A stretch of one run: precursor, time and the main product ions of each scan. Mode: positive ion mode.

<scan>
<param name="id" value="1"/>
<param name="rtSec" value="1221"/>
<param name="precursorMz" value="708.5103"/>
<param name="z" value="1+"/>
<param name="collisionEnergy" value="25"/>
<mz>322.824 416.119 447.030 495.263 504.579 551.328 583.058 595.840 607.389 663.451 706.471 708.508</mz>
<rel>2 2 2 8 2 19 3 2 32 100 3 4</rel>
</scan>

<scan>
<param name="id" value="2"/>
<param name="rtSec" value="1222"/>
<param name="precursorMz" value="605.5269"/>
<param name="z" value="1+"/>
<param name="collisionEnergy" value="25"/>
<mz>105.718 112.529 136.261 138.805 143.225 151.723 161.221 591.431 605.525</mz>
<rel>10 11 9 10 11 11 11 10 100</rel>
</scan>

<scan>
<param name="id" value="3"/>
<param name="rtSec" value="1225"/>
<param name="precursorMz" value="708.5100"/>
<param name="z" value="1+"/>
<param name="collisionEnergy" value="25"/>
<mz>118.840 129.146 196.977 313.010 422.858 468.093 495.268 506.946 514.726 516.779 551.328 607.390 653.043 663.451</mz>
<rel>3 3 3 3 3 3 4 3 4 3 19 46 3 100</rel>
</scan>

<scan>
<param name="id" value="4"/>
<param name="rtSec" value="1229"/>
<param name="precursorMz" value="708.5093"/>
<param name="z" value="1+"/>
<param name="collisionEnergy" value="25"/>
<mz>104.925 108.041 127.997 224.241 251.733 299.705 428.139 460.019 477.515 495.266 551.326 607.389 663.453</mz>
<rel>5 5 4 5 5 5 5 5 6 12 23 36 100</rel>
</scan>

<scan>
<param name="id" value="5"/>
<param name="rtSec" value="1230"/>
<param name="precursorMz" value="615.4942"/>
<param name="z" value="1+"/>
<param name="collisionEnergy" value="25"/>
<mz>150.928 175.199 229.952 316.359 323.287 374.814 590.268 615.495</mz>
<rel>2 3 2 3 3 3 3 100</rel>
</scan>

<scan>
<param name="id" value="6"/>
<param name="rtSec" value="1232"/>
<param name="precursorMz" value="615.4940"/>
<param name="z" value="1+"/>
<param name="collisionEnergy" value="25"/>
<mz>152.179 166.208 187.893 213.813 218.981 250.978 254.283 280.914 368.097 475.441 615.495</mz>
<rel>3 2 3 2 3 3 3 3 3 3 100</rel>
</scan>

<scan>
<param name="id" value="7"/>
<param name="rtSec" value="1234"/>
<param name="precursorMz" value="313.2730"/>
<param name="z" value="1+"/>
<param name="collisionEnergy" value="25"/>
<mz>106.869 122.096 132.886 141.900 151.930 269.248 313.273</mz>
<rel>6 7 7 6 5 6 100</rel>
</scan>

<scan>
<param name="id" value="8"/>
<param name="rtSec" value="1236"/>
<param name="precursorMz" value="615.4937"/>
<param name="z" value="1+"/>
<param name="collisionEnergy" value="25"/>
<mz>101.859 147.941 195.881 340.863 340.896 350.304 366.334 412.487 541.982 615.495</mz>
<rel>3 5 4 4 4 4 5 4 5 100</rel>
</scan>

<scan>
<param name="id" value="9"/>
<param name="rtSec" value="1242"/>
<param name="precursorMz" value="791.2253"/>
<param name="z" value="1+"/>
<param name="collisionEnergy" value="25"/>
<mz>121.028 160.843 197.096 205.086 213.054 223.138 450.768 604.647 643.363 697.180 784.464 789.205 791.224</mz>
<rel>84 10 11 10 34 12 11 10 10 14 13 23 100</rel>
</scan>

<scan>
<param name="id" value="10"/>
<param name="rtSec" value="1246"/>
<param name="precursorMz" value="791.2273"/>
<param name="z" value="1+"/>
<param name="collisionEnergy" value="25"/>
<mz>101.107 121.028 164.120 206.837 213.053 227.877 382.931 436.420 500.149 697.179 789.201 791.225</mz>
<rel>10 94 12 11 47 12 13 14 13 21 21 100</rel>
</scan>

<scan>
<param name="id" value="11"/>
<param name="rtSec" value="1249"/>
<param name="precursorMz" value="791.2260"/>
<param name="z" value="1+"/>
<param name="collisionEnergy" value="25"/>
<mz>119.878 121.028 139.973 213.055 247.125 259.725 409.109 478.034 519.329 628.812 692.238 698.261 789.211 791.224</mz>
<rel>13 86 14 42 12 13 17 13 13 12 12 13 16 100</rel>
</scan>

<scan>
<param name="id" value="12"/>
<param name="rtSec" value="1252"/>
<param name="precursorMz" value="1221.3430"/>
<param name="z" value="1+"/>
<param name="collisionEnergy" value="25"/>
<mz>151.816 209.135 325.875 350.859 355.070 359.022 464.507 509.957 605.120 688.138 938.803 1124.292 1128.331 1215.272</mz>
<rel>59 55 69 53 100 68 58 54 70 54 57 54 62 54</rel>
</scan>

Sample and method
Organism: Hevea collina
MS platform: Thermo LTQ XL
Study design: Latex lipidomes of six Hevea species and varieties were compared to find lipid differences that may underlie latex properties. H. brasiliensis was compared with related Hevea species, using three biological replicates per sample.
Material: latex
Method: positive mode, reversed phase C18
This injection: species: H. collina; chromatography: Reversed phase; CERI L-column3 C18 Metal-Free column (100 x 2mm, 2µm); sample source: Latex
Project: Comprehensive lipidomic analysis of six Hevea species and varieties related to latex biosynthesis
